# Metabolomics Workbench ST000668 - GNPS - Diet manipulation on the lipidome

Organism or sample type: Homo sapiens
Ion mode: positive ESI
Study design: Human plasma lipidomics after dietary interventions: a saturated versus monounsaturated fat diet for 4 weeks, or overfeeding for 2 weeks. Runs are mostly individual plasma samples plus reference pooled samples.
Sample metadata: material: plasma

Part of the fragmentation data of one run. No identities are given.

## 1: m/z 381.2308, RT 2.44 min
(133.101,6)
(137.026,3)
(152.063,15)
(153.071,17)
(175.015,22)
(279.159,18)
(321.214,15)
(321.229,15)
(327.079,25)
(327.228,30)
(327.245,10)
(339.224,100)

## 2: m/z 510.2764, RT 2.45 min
(60.085,6)
(104.107,4)
(119.086,3)
(125.001,8)
(131.085,6)
(152.066,6)
(184.072,78)
(213.144,2)
(220.132,6)
(234.193,6)
(235.140,5)
(235.151,32)
(237.163,9)
(327.080,15)
(327.228,57)
(327.287,20)
(331.120,5)
(331.141,48)
(339.219,63)
(339.242,5)
(349.155,2)
(357.229,27)
(362.240,7)
(379.259,7)
(381.263,61)
(399.284,10)
(428.279,3)
(428.303,12)
(428.314,10)
(428.369,100)
(465.218,5)
(492.342,42)
(510.278,14)

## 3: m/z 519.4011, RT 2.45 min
(125.001,2)
(131.082,2)
(147.077,3)
(168.053,3)
(184.073,60)
(220.122,9)
(223.147,5)
(235.148,23)
(236.116,1)
(237.158,8)
(239.157,2)
(251.146,2)
(251.190,7)
(321.280,4)
(327.070,5)
(327.227,20)
(327.255,3)
(331.148,23)
(339.218,25)
(365.348,2)
(369.080,4)
(369.294,5)
(381.268,19)
(399.278,6)
(428.274,3)
(428.370,45)
(441.324,4)
(465.210,3)
(492.340,11)
(510.354,100)
(510.395,1)
(510.413,1)
(519.404,9)

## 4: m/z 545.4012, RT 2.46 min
(125.000,6)
(184.073,93)
(258.111,2)
(341.306,6)
(447.288,2)
(506.359,21)
(524.371,100)
(545.402,27)

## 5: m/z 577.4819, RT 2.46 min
(119.085,4)
(120.089,1)
(133.063,1)
(184.072,34)
(258.108,1)
(341.303,7)
(447.300,1)
(485.223,1)
(487.293,1)
(506.360,20)
(522.713,1)
(524.371,100)
(532.281,4)
(545.355,3)
(545.401,73)
(546.347,3)
(559.480,2)
(577.480,6)

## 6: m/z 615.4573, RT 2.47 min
(149.130,2)
(184.071,9)
(245.226,3)
(263.238,5)
(279.231,26)
(281.249,3)
(293.246,3)
(297.239,10)
(299.256,3)
(315.252,13)
(317.265,3)
(341.308,5)
(375.361,4)
(391.357,11)
(405.375,8)
(421.374,3)
(435.345,15)
(463.379,3)
(506.357,19)
(523.443,3)
(524.371,100)
(525.370,11)
(532.276,6)
(541.464,6)
(545.402,70)
(546.356,2)
(559.471,35)
(577.336,6)
(577.360,2)
(577.483,68)
(580.504,4)
(595.491,44)
(598.508,5)
(612.411,5)
(612.513,13)
(615.460,28)

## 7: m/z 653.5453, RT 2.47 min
(59.062,10)
(133.086,4)
(177.112,5)
(279.232,8)
(295.228,4)
(297.242,3)
(299.258,3)
(315.255,4)
(317.270,2)
(318.269,2)
(341.310,3)
(415.253,22)
(421.366,4)
(435.349,3)
(465.245,3)
(487.280,4)
(506.363,9)
(524.371,43)
(525.374,3)
(541.449,3)
(545.403,34)
(546.352,8)
(559.471,13)
(577.334,2)
(577.484,36)
(580.482,3)
(595.488,21)
(611.468,3)
(611.499,3)
(612.418,4)
(615.457,27)
(628.352,3)
(628.498,100)
(636.288,2)
(637.311,3)
(653.539,16)

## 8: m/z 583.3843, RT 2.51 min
(163.111,2)
(184.072,1)
(203.142,1)
(219.174,100)
(487.278,10)
(503.252,3)
(524.373,2)
(525.372,10)
(546.350,17)
(562.324,21)
(583.385,50)

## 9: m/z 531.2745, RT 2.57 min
(115.055,2)
(117.071,2)
(119.086,100)
(133.064,20)
(135.079,3)
(149.021,1)
(177.111,2)
(195.122,39)
(235.148,5)
(237.165,2)
(243.100,3)
(251.049,1)
(263.126,8)
(307.117,4)
(310.316,1)
(331.144,2)
(341.304,19)
(391.340,20)
(397.198,8)
(408.365,12)
(411.179,6)
(421.270,2)
(464.311,6)
(465.218,1)
(482.322,23)
(482.412,1)
(529.586,1)
(531.272,63)

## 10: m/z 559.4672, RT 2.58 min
(119.086,2)
(120.088,1)
(133.063,5)
(134.068,2)
(177.117,1)
(184.073,13)
(195.122,17)
(199.116,2)
(216.067,1)
(237.162,4)
(243.111,2)
(261.111,4)
(263.127,10)
(279.122,1)
(307.113,4)
(308.112,2)
(331.150,2)
(341.305,17)
(359.257,2)
(391.343,19)
(397.201,10)
(398.356,1)
(399.205,1)
(408.363,8)
(411.180,8)
(412.181,2)
(464.308,6)
(464.326,1)
(482.321,19)
(482.421,2)
(531.272,100)
(531.372,7)
(532.374,6)
(533.282,23)
(550.339,2)
(550.384,36)

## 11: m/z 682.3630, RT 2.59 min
(337.023,3)
(393.084,3)
(469.115,2)
(525.179,9)
(581.242,32)
(617.473,2)
(637.304,50)
(680.180,1)
(682.361,100)

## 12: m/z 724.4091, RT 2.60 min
(88.113,29)
(393.083,1)
(525.179,4)
(581.240,16)
(637.302,25)
(682.360,60)
(695.355,96)
(724.408,100)

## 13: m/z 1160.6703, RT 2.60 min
(522.707,1)
(524.370,88)
(525.177,3)
(581.240,8)
(637.303,13)
(682.359,35)
(695.353,59)
(724.407,100)
(735.264,1)
(1160.665,15)

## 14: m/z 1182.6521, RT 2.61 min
(184.073,1)
(487.277,2)
(506.359,1)
(524.370,100)
(525.181,1)
(545.414,2)
(546.351,76)
(546.420,1)
(547.356,1)
(581.241,5)
(637.305,10)
(682.359,21)
(695.356,35)
(724.407,60)
(1160.665,15)
(1182.643,49)

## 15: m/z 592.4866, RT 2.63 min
(133.103,3)
(135.116,3)
(145.102,2)
(149.134,2)
(155.104,2)
(161.132,4)
(163.148,3)
(173.119,3)
(175.146,3)
(189.114,5)
(212.198,3)
(265.215,6)
(277.213,4)
(279.231,12)
(291.231,5)
(293.250,3)
(301.289,3)
(305.247,3)
(317.246,3)
(319.296,6)
(336.327,13)
(354.273,6)
(354.336,21)
(355.318,3)
(387.358,4)
(389.342,12)
(403.355,23)
(417.375,3)
(431.346,4)
(461.368,6)
(475.379,4)
(521.437,10)
(539.443,14)
(557.455,93)
(575.466,100)
(592.491,22)

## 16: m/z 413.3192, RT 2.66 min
(59.061,1)
(133.085,3)
(151.095,63)
(257.246,1)
(313.275,1)
(347.314,10)
(347.329,2)
(364.340,14)
(413.321,100)

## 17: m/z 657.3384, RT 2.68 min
(239.046,1)
(337.023,11)
(393.085,14)
(469.116,9)
(525.179,44)
(526.179,2)
(527.183,3)
(528.187,4)
(579.382,1)
(581.241,100)
(582.245,5)
(583.246,9)
(584.250,25)
(637.303,53)
(638.307,13)
(639.305,7)
(640.313,96)
(654.332,2)
(655.332,2)
(657.339,18)

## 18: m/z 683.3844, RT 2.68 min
(337.021,2)
(353.265,6)
(393.086,2)
(525.180,8)
(526.183,7)
(527.186,5)
(528.185,7)
(581.240,27)
(582.245,35)
(583.247,13)
(584.248,40)
(637.303,30)
(638.307,82)
(639.308,7)
(640.312,100)
(657.338,15)
(659.286,32)
(660.289,25)
(661.290,2)
(681.186,3)

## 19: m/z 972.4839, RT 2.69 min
(525.178,1)
(581.242,12)
(582.244,3)
(637.303,100)
(638.310,20)
(654.330,38)
(655.335,5)
(683.366,6)
(972.482,20)

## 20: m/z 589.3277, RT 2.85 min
(59.063,32)
(119.085,8)
(133.064,4)
(135.081,1)
(235.149,2)
(243.100,1)
(261.111,1)
(263.127,12)
(279.126,1)
(307.116,4)
(353.265,1)
(397.200,11)
(411.181,7)
(531.273,100)
(553.253,33)
(576.333,34)
(589.324,43)

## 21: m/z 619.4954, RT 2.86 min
(88.113,3)
(89.115,1)
(245.228,1)
(263.126,1)
(263.235,2)
(279.224,1)
(281.247,5)
(299.258,7)
(307.120,1)
(317.268,7)
(338.235,1)
(339.250,10)
(397.196,1)
(411.177,1)
(531.272,23)
(532.269,1)
(553.254,9)
(561.481,1)
(576.329,7)
(579.490,2)
(589.324,14)
(589.430,1)
(597.505,3)
(614.436,1)
(614.462,1)
(614.531,2)
(619.489,100)

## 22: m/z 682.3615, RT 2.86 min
(281.248,1)
(299.257,3)
(317.271,2)
(339.249,9)
(393.085,1)
(397.202,2)
(525.182,2)
(531.273,12)
(532.290,1)
(553.250,3)
(576.335,4)
(579.494,3)
(581.242,6)
(589.326,12)
(589.443,1)
(597.512,2)
(618.376,9)
(618.477,4)
(619.381,7)
(619.490,97)
(622.335,1)
(637.301,14)
(657.176,1)
(659.284,100)
(659.416,1)
(682.360,88)

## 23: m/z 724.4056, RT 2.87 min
(88.113,19)
(281.250,2)
(317.268,2)
(339.250,4)
(393.080,2)
(525.185,3)
(531.274,11)
(553.259,6)
(576.330,3)
(579.493,2)
(581.241,12)
(589.320,6)
(597.510,2)
(618.360,4)
(618.388,3)
(618.473,3)
(618.485,2)
(619.350,2)
(619.381,4)
(619.490,72)
(622.333,2)
(637.304,23)
(659.284,80)
(682.362,100)
(700.309,1)
(717.327,1)
(724.408,47)

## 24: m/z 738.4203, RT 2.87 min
(102.127,4)
(317.268,1)
(337.224,1)
(339.251,4)
(525.176,4)
(531.276,11)
(553.254,4)
(576.331,4)
(581.242,13)
(589.328,8)
(597.512,1)
(618.373,5)
(618.480,2)
(619.382,5)
(619.489,72)
(637.305,24)
(659.286,69)
(659.378,1)
(682.361,100)
(700.300,1)
(722.094,1)
(724.409,68)
(738.422,25)

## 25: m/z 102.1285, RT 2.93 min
(53.007,4)
(57.079,1)
(60.047,100)
(60.083,44)
(102.129,62)

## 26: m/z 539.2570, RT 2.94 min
(104.109,2)
(124.995,3)
(129.068,3)
(131.046,2)
(131.085,4)
(133.082,3)
(133.098,2)
(147.082,2)
(149.022,43)
(159.079,29)
(167.035,6)
(175.013,5)
(182.123,2)
(184.073,19)
(185.075,4)
(191.069,9)
(209.082,4)
(231.080,7)
(279.158,4)
(283.189,3)
(294.316,28)
(312.329,5)
(379.284,48)
(391.209,4)
(391.283,12)
(391.364,3)
(392.296,2)
(403.359,4)
(448.318,4)
(466.320,32)
(466.397,7)
(466.432,4)
(510.354,9)
(510.390,100)
(510.419,4)
(539.255,43)

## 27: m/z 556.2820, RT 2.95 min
(119.086,8)
(131.087,3)
(133.065,11)
(135.078,2)
(149.022,2)
(159.080,24)
(175.015,4)
(184.073,4)
(199.111,2)
(231.077,4)
(235.147,2)
(253.120,3)
(263.127,15)
(294.316,2)
(307.119,3)
(373.100,3)
(379.280,10)
(381.201,2)
(397.201,15)
(411.183,6)
(448.304,2)
(466.332,8)
(466.400,3)
(483.192,9)
(510.351,5)
(510.390,23)
(510.430,3)
(522.430,2)
(529.571,2)
(531.273,100)
(539.254,66)
(539.391,13)
(548.286,2)
(548.347,3)
(548.425,2)
(556.277,3)

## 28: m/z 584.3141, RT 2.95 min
(131.087,4)
(133.065,3)
(144.057,1)
(145.062,2)
(159.080,37)
(175.016,6)
(184.073,3)
(231.075,5)
(235.148,3)
(253.123,7)
(263.127,11)
(287.140,2)
(294.317,2)
(307.114,4)
(371.224,3)
(373.105,3)
(379.281,9)
(381.202,2)
(397.200,12)
(411.179,5)
(466.332,10)
(466.384,5)
(483.197,10)
(510.389,27)
(521.384,1)
(531.274,92)
(539.253,100)
(539.391,9)
(548.289,3)
(548.329,1)
(548.441,1)
(556.261,2)
(556.285,10)
(556.433,4)
(556.492,2)
(584.311,25)

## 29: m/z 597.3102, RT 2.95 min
(59.063,9)
(144.052,1)
(159.080,21)
(175.013,6)
(184.073,2)
(231.080,6)
(253.119,3)
(253.145,1)
(263.127,7)
(294.318,1)
(299.262,1)
(301.050,2)
(307.113,2)
(317.272,4)
(373.100,5)
(379.285,5)
(391.283,2)
(392.290,1)
(397.196,11)
(411.177,3)
(455.140,2)
(466.331,5)
(483.191,13)
(510.392,14)
(531.274,71)
(539.253,100)
(539.388,9)
(548.311,3)
(548.464,1)
(556.279,8)
(556.392,2)
(556.444,3)
(562.492,5)
(584.315,30)
(584.461,5)
(597.307,26)

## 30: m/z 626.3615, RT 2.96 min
(88.113,26)
(151.074,49)
(159.080,7)
(167.071,3)
(263.125,7)
(379.283,9)
(397.202,8)
(411.179,11)
(416.032,4)
(417.371,61)
(433.366,9)
(455.133,7)
(466.405,5)
(482.378,6)
(483.187,16)
(510.390,18)
(531.273,73)
(531.314,4)
(539.257,100)
(539.392,10)
(539.418,10)
(556.285,4)
(556.352,4)
(556.449,9)
(557.387,16)
(562.488,12)
(575.452,4)
(584.315,27)
(584.398,6)
(597.305,28)
(597.447,25)
(597.481,6)
(609.395,12)
(610.433,52)
(610.456,13)
(626.362,51)

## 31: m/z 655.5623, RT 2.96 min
(59.063,28)
(151.077,11)
(263.237,9)
(281.242,10)
(299.262,13)
(317.268,8)
(397.203,10)
(417.371,55)
(433.367,16)
(482.382,13)
(483.189,15)
(510.394,25)
(525.178,6)
(531.274,63)
(539.255,100)
(539.385,13)
(556.266,10)
(556.443,6)
(557.375,7)
(557.398,18)
(575.463,10)
(582.247,21)
(584.314,40)
(597.302,32)
(597.328,16)
(597.450,36)
(597.506,15)
(609.406,6)
(610.428,48)
(626.358,82)
(638.306,76)
(642.363,8)
(642.449,8)
(642.476,11)
(642.566,38)
(655.559,48)

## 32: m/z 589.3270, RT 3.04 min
(59.063,41)
(119.086,4)
(133.065,2)
(235.148,1)
(243.102,1)
(263.127,10)
(307.117,4)
(397.200,10)
(411.179,6)
(531.271,100)
(553.254,13)
(569.225,4)
(576.328,31)
(576.462,1)
(589.325,54)

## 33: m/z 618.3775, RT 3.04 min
(88.113,28)
(119.087,1)
(161.135,1)
(263.128,6)
(307.122,2)
(397.200,7)
(411.174,2)
(411.191,1)
(531.271,94)
(532.268,1)
(553.253,9)
(553.277,2)
(569.226,4)
(576.331,27)
(587.454,1)
(589.324,100)
(589.431,3)
(618.376,30)

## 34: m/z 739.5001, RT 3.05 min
(134.113,1)
(164.003,1)
(170.057,2)
(219.171,5)
(263.124,2)
(285.163,1)
(303.168,1)
(307.115,1)
(337.241,2)
(397.201,7)
(411.174,4)
(435.167,6)
(521.331,4)
(529.974,1)
(531.270,63)
(545.279,3)
(553.256,13)
(569.226,4)
(573.311,2)
(576.328,26)
(587.450,2)
(589.323,87)
(589.432,3)
(600.408,1)
(618.376,53)
(618.475,14)
(618.509,1)
(618.540,1)
(632.378,63)
(679.459,1)
(739.496,100)

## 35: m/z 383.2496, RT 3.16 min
(235.244,2)
(253.253,21)
(271.263,6)
(323.225,4)
(327.288,100)
(328.085,2)
(329.243,13)
(331.321,1)
(341.236,40)
(345.299,50)
(359.247,22)
(362.324,5)

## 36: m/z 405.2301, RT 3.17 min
(149.023,100)
(167.033,14)
(191.068,6)
(209.080,7)
(253.251,4)
(271.261,2)
(279.158,8)
(313.311,2)
(327.289,39)
(329.249,4)
(331.313,3)
(341.235,23)
(345.208,2)
(345.298,20)
(348.020,2)
(355.259,1)
(359.248,14)
(362.326,3)
(364.247,2)
(382.263,3)
(383.255,13)
(383.283,13)
(383.328,10)
(383.350,1)
(391.204,1)
(391.284,22)
(391.315,3)
(391.347,2)
(391.369,1)
(401.259,1)
(401.292,11)
(405.231,5)

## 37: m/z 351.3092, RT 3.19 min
(99.063,2)
(159.124,2)
(302.301,10)
(327.078,3)
(327.292,38)
(351.309,100)

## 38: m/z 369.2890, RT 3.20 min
(277.273,1)
(302.308,4)
(327.077,3)
(327.268,1)
(327.290,20)
(350.192,1)
(351.212,1)
(351.307,100)
(369.285,42)

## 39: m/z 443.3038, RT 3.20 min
(197.133,1)
(285.283,1)
(302.301,4)
(302.319,2)
(309.207,2)
(327.079,3)
(327.221,4)
(327.239,2)
(327.288,25)
(327.326,2)
(341.236,22)
(345.233,3)
(350.173,1)
(350.192,1)
(351.165,1)
(351.270,1)
(351.307,100)
(359.251,9)
(369.138,2)
(369.203,1)
(369.288,54)
(383.242,5)
(383.282,5)
(401.253,6)
(401.302,1)
(401.332,1)

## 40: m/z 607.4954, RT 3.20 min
(249.215,1)
(271.263,1)
(277.267,1)
(302.307,2)
(317.285,2)
(323.223,5)
(327.068,1)
(327.088,1)
(327.223,9)
(327.288,27)
(341.235,47)
(345.236,6)
(351.210,2)
(351.308,100)
(359.245,27)
(359.267,2)
(360.241,1)
(369.085,2)
(369.287,50)
(382.267,3)
(383.247,7)
(383.281,9)
(401.257,9)
(401.287,4)
(411.362,1)
(443.202,1)
(443.266,18)
(443.299,3)
(443.317,1)
(443.337,13)
(607.499,13)
